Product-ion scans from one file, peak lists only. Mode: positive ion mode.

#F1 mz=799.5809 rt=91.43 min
strong (>30%): 184.073 185.078
medium (5-30%): 186.077 164.007 145.994 87.097
weak (<5%): 756.493 86.095 664.445 466.318 628.594

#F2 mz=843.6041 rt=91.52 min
strong (>30%): 843.607
medium (5-30%): 784.530 184.071 784.367
weak (<5%): 207.208 146.101 573.431 638.542 769.574 766.597 783.547 86.098 659.528 660.543

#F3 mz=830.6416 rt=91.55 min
strong (>30%): 184.071 771.525 146.980
medium (5-30%): 772.559 798.526 647.537 824.607 185.075 812.602 626.560 86.098 647.490 185.213 625.506

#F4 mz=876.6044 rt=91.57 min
strong (>30%): 876.617 599.393
medium (5-30%): 654.297 524.306 86.096 693.537 252.963 803.497 71.074 871.563 808.586 759.637 355.952 859.084

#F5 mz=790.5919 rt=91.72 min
strong (>30%): 184.070
medium (5-30%): 790.597 385.270 732.488 493.778 186.077 522.356 185.068 386.269 605.529 579.530 221.223
weak (<5%): 649.510 627.534

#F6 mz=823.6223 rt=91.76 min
strong (>30%): 184.072 823.625
medium (5-30%): 812.615 185.076
weak (<5%): 775.532 640.531 764.526 86.096

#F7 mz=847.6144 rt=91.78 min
strong (>30%): 847.612 184.071
medium (5-30%): 788.526 664.535 185.075 146.980 86.095
weak (<5%): 835.593 495.396 788.787 86.083 785.568 836.604 546.433

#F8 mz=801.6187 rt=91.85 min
strong (>30%): 184.073 801.621
medium (5-30%): 185.076
weak (<5%): 520.337

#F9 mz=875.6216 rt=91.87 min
strong (>30%): 807.632
medium (5-30%): 748.569 624.563 808.637 875.625 547.286 808.581 593.453 648.485 726.506
weak (<5%): 816.559 185.070 810.112 808.380

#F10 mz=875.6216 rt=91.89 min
strong (>30%): 807.634
medium (5-30%): 808.628 748.565 875.626 162.952 807.550 752.513 625.385 816.552 388.255 624.576
weak (<5%): 808.519 528.341 146.982

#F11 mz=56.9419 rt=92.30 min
strong (>30%): 55.935
medium (5-30%): 56.051 56.937

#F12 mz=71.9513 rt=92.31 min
strong (>30%): 42.034 70.066 44.051 57.058
medium (5-30%): 71.951
weak (<5%): 44.079

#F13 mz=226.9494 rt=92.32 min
strong (>30%): 90.977 170.866
medium (5-30%): 102.053

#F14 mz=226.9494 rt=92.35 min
strong (>30%): 90.977
medium (5-30%): 168.876 181.074
weak (<5%): 67.055

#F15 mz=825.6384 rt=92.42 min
strong (>30%): 184.072 825.642
medium (5-30%): 814.633 815.625 186.081 766.551 146.979 642.569
weak (<5%): 185.073 642.601 777.537 816.575 653.537 86.094

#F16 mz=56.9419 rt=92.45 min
strong (>30%): 55.935 56.050
medium (5-30%): 56.943 56.966
weak (<5%): 56.119 56.077

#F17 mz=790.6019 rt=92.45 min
strong (>30%): 184.072 605.548
medium (5-30%): 606.550 185.076 186.075 46.037 88.039
weak (<5%): 98.987 165.920 605.771 55.054 596.767 109.102 86.096

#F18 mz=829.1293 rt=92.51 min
strong (>30%): 184.073 821.650
medium (5-30%): 822.649 762.575 820.617 86.095 777.539 829.120 638.570
weak (<5%): 146.981 653.543 811.664 775.581 779.531

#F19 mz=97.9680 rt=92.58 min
strong (>30%): 56.942 55.934 69.934 81.069

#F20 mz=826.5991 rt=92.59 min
strong (>30%): 184.072
medium (5-30%): 185.076
weak (<5%): 164.007 783.520 86.096 186.075 782.568 815.626

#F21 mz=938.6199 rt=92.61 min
strong (>30%): 870.629 871.639
medium (5-30%): 938.620 811.551 105.111
weak (<5%): 324.996 605.307 878.629 109.100 929.858 894.619 575.486 93.069 341.007

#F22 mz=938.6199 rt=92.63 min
strong (>30%): 870.633
medium (5-30%): 871.643 938.612 223.059 811.559 325.000
weak (<5%): 281.044 626.512 276.971 313.016 385.230 867.705 531.388 611.464

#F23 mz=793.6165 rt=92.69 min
strong (>30%): 793.620 735.528 146.981
medium (5-30%): 184.074 86.097 589.546 652.590 644.906 426.162 101.022 307.301 125.134 610.531
weak (<5%): 611.529

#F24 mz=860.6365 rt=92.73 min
strong (>30%): 860.647
medium (5-30%): 801.535 184.074 838.127 146.981 104.108 677.545 119.088 801.590 675.531 835.609 530.823 677.593
weak (<5%): 530.318

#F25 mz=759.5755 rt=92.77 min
strong (>30%): 184.073 759.572
medium (5-30%): 185.077
weak (<5%): 338.278 308.301 497.325 465.249 618.587

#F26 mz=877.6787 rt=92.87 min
strong (>30%): 809.647
medium (5-30%): 184.072 810.648 595.470
weak (<5%): 750.565 626.584 627.579 591.569 829.231 818.613 57.070 336.694 237.077 784.660

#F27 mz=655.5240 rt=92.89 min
strong (>30%): 655.527 184.073
medium (5-30%): 288.920 461.862 436.051 308.884

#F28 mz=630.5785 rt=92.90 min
strong (>30%): 630.577 44.050
medium (5-30%): 183.118 127.110 556.495
weak (<5%): 587.341

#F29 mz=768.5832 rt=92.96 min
strong (>30%): 106.088 184.070 486.973
medium (5-30%): 711.879 400.751 310.303 693.571

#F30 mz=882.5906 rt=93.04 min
strong (>30%): 882.592
medium (5-30%): 598.355 724.947 672.382 814.606 612.374 627.514 509.331 429.161 825.586 644.366 836.124 823.568
weak (<5%): 559.817

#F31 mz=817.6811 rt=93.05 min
strong (>30%): 184.073 817.692 185.074 186.077
medium (5-30%): 86.094 187.080 95.084
weak (<5%): 417.025 105.113 632.562 185.033

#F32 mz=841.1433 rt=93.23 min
strong (>30%): 184.072 841.145
medium (5-30%): 525.837 781.602 516.831 526.843 526.330 781.568 630.612 517.330 95.084 104.105 836.680
weak (<5%): 525.342

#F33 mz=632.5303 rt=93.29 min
strong (>30%): 632.530
medium (5-30%): 278.992 321.042 73.065 264.262 507.364
weak (<5%): 541.258 158.965 559.283 614.374 339.851 151.111 322.005 327.226

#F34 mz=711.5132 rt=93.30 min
strong (>30%): 643.527
medium (5-30%): 644.531 676.558 644.376 413.327 183.101 329.237 111.115 398.312 90.976
weak (<5%): 677.419 337.306 604.526 369.341

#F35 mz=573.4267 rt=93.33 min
strong (>30%): 573.427 205.084
medium (5-30%): 121.103 206.077 278.831
weak (<5%): 437.420 205.132 368.993

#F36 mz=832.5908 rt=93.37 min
strong (>30%): 832.587 184.072
medium (5-30%): 773.501 90.089 472.235 387.292 683.855 361.269 649.514 303.893 146.980 741.099 818.615 803.593

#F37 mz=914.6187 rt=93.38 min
strong (>30%): 846.631
medium (5-30%): 847.634 914.618 787.560 86.097 869.603
weak (<5%): 663.563 184.068 529.333 846.353 630.381 226.951 880.567 632.371

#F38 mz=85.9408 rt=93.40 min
strong (>30%): 71.072 43.056 56.051
medium (5-30%): 57.934 44.013 56.935 56.072 42.033

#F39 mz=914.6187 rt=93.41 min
strong (>30%): 869.604 846.630 868.603 914.609 847.638
medium (5-30%): 184.066 809.519 787.562 632.390 45.034 743.543 237.989 709.603 630.376

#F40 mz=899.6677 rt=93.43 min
strong (>30%): 899.668 184.071
medium (5-30%): 492.368 438.305 603.365 832.558 567.706 840.575 606.352
weak (<5%): 86.098 849.630 616.356 840.824 889.602

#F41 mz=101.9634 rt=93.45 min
strong (>30%): 58.066 55.934
medium (5-30%): 73.931

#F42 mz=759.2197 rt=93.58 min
strong (>30%): 184.072
medium (5-30%): 281.052 147.065 222.084 430.087 339.292 221.082 504.112 368.320 759.223 282.049 297.104 283.046 185.076

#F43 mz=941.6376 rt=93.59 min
strong (>30%): 873.650
medium (5-30%): 874.652 941.642 813.561 71.085 896.648 895.624 872.636
weak (<5%): 452.947 652.598 86.095 814.574 589.152 181.100

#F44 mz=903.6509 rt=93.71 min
strong (>30%): 835.666 619.370 903.641
medium (5-30%): 604.542 104.106 857.601 836.671 776.587 823.657 837.688 849.681 442.811 504.429 836.466

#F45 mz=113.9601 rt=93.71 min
strong (>30%): 72.937
medium (5-30%): 57.935 83.930 53.940

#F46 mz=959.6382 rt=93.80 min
strong (>30%): 823.663
medium (5-30%): 824.664 764.579 765.571 891.645
weak (<5%): 755.877 602.532 86.095 756.894 913.617 487.350 366.267 892.631 263.231

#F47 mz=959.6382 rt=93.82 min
strong (>30%): 823.663
medium (5-30%): 824.665 764.599 891.639
weak (<5%): 823.893 910.605 823.577 892.657 525.459 64.978 765.599 892.456 959.650 321.273

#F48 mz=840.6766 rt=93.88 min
strong (>30%): 184.073
medium (5-30%): 185.076 162.955 474.356 519.387 124.999 799.964 823.663 227.117 207.994 521.817 74.096 523.329 781.560

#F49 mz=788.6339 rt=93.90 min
strong (>30%): 184.072
weak (<5%): 694.874 185.074 491.399 104.106

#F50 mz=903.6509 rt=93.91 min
strong (>30%): 835.665 604.537 184.075
medium (5-30%): 857.600 603.534 836.664 619.381 185.077 633.382 776.595 605.542 630.547 602.519 823.667

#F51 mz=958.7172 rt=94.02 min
strong (>30%): 958.719
medium (5-30%): 823.667 74.095 913.547 890.663 105.067 430.908 433.257
weak (<5%): 800.561 764.605 532.400 383.210 900.663 337.269

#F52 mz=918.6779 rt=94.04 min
strong (>30%): 850.687
medium (5-30%): 851.681 253.156 454.362 791.612 873.628 784.476 848.650 873.423 645.466 898.650 508.274 899.661 575.488

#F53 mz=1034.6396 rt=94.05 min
strong (>30%): 898.662
medium (5-30%): 899.662 839.594 967.651
weak (<5%): 100.113 1003.508 898.502 715.586 967.968 966.649 967.416

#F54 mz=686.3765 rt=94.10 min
strong (>30%): 686.380
medium (5-30%): 385.287 651.561 313.269 638.353 331.096 329.049 626.304 247.947 209.109 627.285 579.533 401.110 233.223

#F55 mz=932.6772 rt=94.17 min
strong (>30%): 864.647 865.643 504.305
medium (5-30%): 46.066 146.982 505.308 461.262 805.574
weak (<5%): 875.665 573.478 67.053 571.424 226.947 82.946

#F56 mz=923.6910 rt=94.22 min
strong (>30%): 923.690
medium (5-30%): 493.384 119.086 626.447 740.607 491.371 97.098 736.539 551.103
weak (<5%): 531.392 889.666 107.087 588.459 685.393

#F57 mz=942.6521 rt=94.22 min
strong (>30%): 874.665
medium (5-30%): 875.670 942.657 815.590 86.095
weak (<5%): 896.603 146.980 113.093 366.197 117.069 597.484 575.505 153.090

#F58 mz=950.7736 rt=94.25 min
strong (>30%): 615.493 603.530 533.413 493.387 491.363 897.751 633.512 495.407 773.629 111.081
medium (5-30%): 203.179 184.076 46.065 918.945

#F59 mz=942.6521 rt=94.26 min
strong (>30%): 874.661
medium (5-30%): 875.668 942.652 815.592
weak (<5%): 86.097 171.063 46.066 184.066

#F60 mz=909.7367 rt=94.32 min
strong (>30%): 322.023 337.271 286.903 363.206 863.460 533.414 594.514 842.484 627.444 363.897 218.913 630.485 841.500 439.347

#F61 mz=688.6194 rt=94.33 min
strong (>30%): 688.619
weak (<5%): 278.281 542.296 278.994 583.061 671.625 656.540 469.348 81.070 308.029 200.953 302.021 340.301 606.544

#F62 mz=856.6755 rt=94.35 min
strong (>30%): 856.669 821.657
medium (5-30%): 184.071 120.967 249.105 121.100 837.678 574.449 822.669 109.097
weak (<5%): 541.419 169.121 388.181 821.866

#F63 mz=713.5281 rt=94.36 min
strong (>30%): 645.540
medium (5-30%): 646.547 678.574 90.977 606.552
weak (<5%): 46.065 668.652 267.265 444.313 340.291 645.457 414.328 379.295 88.112

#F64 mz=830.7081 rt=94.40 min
strong (>30%): 184.073 830.706
medium (5-30%): 185.075 186.078 285.217
weak (<5%): 74.096 771.490 595.471 568.481 159.116 104.107 103.040 547.471 745.478

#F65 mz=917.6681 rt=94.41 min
strong (>30%): 849.680
medium (5-30%): 917.662 850.679 790.608 226.947 871.618 620.372
weak (<5%): 633.380 157.122 575.486 163.145 146.980 88.111 158.963

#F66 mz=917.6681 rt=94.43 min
strong (>30%): 849.680 850.686
medium (5-30%): 917.672 294.935 790.609 60.080 57.071 601.910 157.121
weak (<5%): 613.478 226.949 490.354 861.008 156.985

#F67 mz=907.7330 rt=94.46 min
strong (>30%): 839.687
medium (5-30%): 840.682 780.607 184.070 616.487 147.116 171.138 651.448 74.095 219.209 90.977 646.480 839.419 872.671

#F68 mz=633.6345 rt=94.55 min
strong (>30%): 633.637 615.626 266.283 267.289
medium (5-30%): 285.296 616.631 269.302 587.340 90.977 373.236 81.068 134.101 367.373 366.376

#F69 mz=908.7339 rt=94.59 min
strong (>30%): 840.688 261.224 258.109 757.590 749.993 837.687 367.358 246.136
medium (5-30%): 901.702 842.561 838.661 883.684 572.367 429.197

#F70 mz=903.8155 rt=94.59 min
strong (>30%): 184.072 604.526 185.073
medium (5-30%): 603.526 834.102 133.083 779.604 837.682 578.516 903.806 886.089 88.110 880.601 816.169

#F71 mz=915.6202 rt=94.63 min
strong (>30%): 915.622 631.386
medium (5-30%): 838.677 223.060 572.319
weak (<5%): 870.621 856.575 883.066 779.030 244.974 676.368 837.671 869.596 632.384

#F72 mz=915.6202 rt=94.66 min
strong (>30%): 915.620 631.386
medium (5-30%): 869.622 572.322 245.166 500.277 632.402 838.686 753.285 631.757 630.374 632.579 723.469 849.651

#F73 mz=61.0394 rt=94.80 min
strong (>30%): 44.013 46.876

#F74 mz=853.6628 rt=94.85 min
strong (>30%): 853.664 184.072
medium (5-30%): 185.077 794.581 537.830 87.097
weak (<5%): 435.212 795.577 405.228 104.108 778.609 514.389 418.195 837.660

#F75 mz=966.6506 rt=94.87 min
strong (>30%): 898.664
medium (5-30%): 899.665 966.647 839.585
weak (<5%): 920.601 136.075 297.184 262.042 934.076 900.017 933.625 840.576

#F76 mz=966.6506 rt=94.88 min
strong (>30%): 898.664
medium (5-30%): 899.662 966.658 839.593
weak (<5%): 100.112 837.668

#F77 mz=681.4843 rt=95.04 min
strong (>30%): 681.486 436.349
medium (5-30%): 548.478 46.066 384.315 133.085 383.317 237.218 83.088 381.414 218.211 245.228 547.409 435.341

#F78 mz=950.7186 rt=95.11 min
strong (>30%): 950.707
medium (5-30%): 599.499 597.483 60.081 578.511 787.390 723.509 551.492 915.704 189.127 635.461 575.503 500.306 189.162

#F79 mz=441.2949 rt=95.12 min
strong (>30%): 441.295
medium (5-30%): 315.152 90.977 367.798 391.299 113.019
weak (<5%): 158.968 55.055 320.798 319.785 263.937 149.019 64.978 315.217

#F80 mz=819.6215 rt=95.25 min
strong (>30%): 819.613 184.074 751.577
medium (5-30%): 725.436 615.071 46.064 755.311 362.934 535.470 517.399 647.509 784.641 399.742 761.543

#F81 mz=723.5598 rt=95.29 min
strong (>30%): 74.097 723.552
medium (5-30%): 370.353 632.628 165.161 137.129 610.662
weak (<5%): 46.065 664.459 603.531 369.354 301.176 383.325 519.790

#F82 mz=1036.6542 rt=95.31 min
strong (>30%): 900.681
medium (5-30%): 901.678 968.666 100.114 484.948 908.507 841.606 969.671 622.492
weak (<5%): 778.593 1036.660 1012.877 630.536

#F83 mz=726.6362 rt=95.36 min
strong (>30%): 46.066
medium (5-30%): 359.216 726.632 369.350
weak (<5%): 280.275 324.899 491.046 74.096 370.344

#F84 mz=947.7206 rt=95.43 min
strong (>30%): 947.707
medium (5-30%): 61.075 602.516 879.688 252.043 440.344 912.688 870.682 337.265 876.706 551.414 908.560 86.094 675.449

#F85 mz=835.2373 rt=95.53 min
strong (>30%): 835.238 357.067 356.068 355.068 358.065
medium (5-30%): 281.048 221.083 517.418 505.108 261.220 282.050 149.130 599.500 799.677

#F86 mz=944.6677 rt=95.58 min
strong (>30%): 876.680
medium (5-30%): 944.676 877.697 60.082 817.600 60.056
weak (<5%): 88.113 818.616 46.065 662.875 808.608 201.088 941.384 197.137

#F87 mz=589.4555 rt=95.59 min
strong (>30%): 589.459 221.115
medium (5-30%): 146.094 222.120 81.032 67.015 340.349 177.056 184.072
weak (<5%): 175.149 249.179 475.820 320.020 529.416

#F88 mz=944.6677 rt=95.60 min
strong (>30%): 876.678
medium (5-30%): 944.664 877.679 60.080 817.609
weak (<5%): 123.116 56.050 46.065 818.618 912.620 165.128 900.670 320.226 601.523

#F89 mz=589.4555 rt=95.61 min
strong (>30%): 589.458 221.115
medium (5-30%): 525.787 149.131 184.070 524.752 107.084 526.153 509.091 370.352 441.139
weak (<5%): 95.085 384.918 288.920

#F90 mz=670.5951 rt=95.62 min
strong (>30%): 439.371 146.984 162.139 612.357 585.842 534.803
medium (5-30%): 283.257 634.978 225.104 498.845 398.888 641.480 370.349 410.339

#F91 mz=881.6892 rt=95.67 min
strong (>30%): 881.687
medium (5-30%): 184.071 185.074 283.016 186.075 547.466 333.202
weak (<5%): 621.478 593.453 847.673 133.104 562.450 239.237 590.492

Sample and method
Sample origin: Homo sapiens
Mass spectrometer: 6545 Q-TOF LC/MS
Study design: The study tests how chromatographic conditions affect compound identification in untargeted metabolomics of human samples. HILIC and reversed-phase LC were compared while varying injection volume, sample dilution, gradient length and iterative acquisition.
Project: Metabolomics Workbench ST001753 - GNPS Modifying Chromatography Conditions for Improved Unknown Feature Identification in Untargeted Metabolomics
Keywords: GNPS
MassIVE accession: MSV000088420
